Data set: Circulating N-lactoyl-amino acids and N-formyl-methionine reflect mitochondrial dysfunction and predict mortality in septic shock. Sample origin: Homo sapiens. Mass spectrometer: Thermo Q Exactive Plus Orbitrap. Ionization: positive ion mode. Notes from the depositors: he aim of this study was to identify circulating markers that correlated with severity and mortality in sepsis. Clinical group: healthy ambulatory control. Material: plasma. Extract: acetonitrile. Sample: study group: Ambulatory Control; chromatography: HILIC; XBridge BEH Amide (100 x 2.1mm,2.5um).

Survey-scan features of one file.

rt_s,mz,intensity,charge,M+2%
316,372.136,5.1e5,-,-
316,156.077,3.3e5,-,-
316,413.141,3.0e5,-,-
316,190.107,2.5e5,-,-
316,359.037,2.2e5,-,-
316,198.124,2.1e5,-,-
316,81.045,2.0e5,-,-
316,191.103,2.0e5,-,-
316,146.092,1.8e5,-,-
316,240.061,1.8e5,-,-
316,147.113,1.5e5,-,-
316,202.101,1.4e5,-,-
316,349.151,1.0e5,-,-
316,161.038,9.1e4,-,-
316,112.050,9.0e4,-,-
316,549.230,8.7e4,-,-
316,202.082,8.4e4,-,-
316,316.102,7.9e4,-,-
316,271.092,5.6e4,-,-
316,189.123,5.0e4,-,-
316,130.159,4.9e4,-,-
316,289.071,4.8e4,-,-
316,206.028,4.6e4,-,-
316,155.081,4.1e4,-,-
316,142.123,3.6e4,-,-
316,806.568,3.0e4,-,-
317,285.156,5.0e5,-,-
317,191.017,4.6e5,-,-
317,200.014,3.5e5,-,-
317,205.118,3.5e5,-,-
317,157.097,3.2e5,-,-
317,262.128,3.1e5,-,-
317,334.139,2.9e5,-,-
317,110.071,1.8e5,-,-
317,125.071,1.4e5,-,-
317,162.103,1.2e5,-,-
317,265.104,1.2e5,-,-
317,258.108,1.1e5,-,-
317,202.011,1.1e5,-,-
317,194.102,8.9e4,-,-
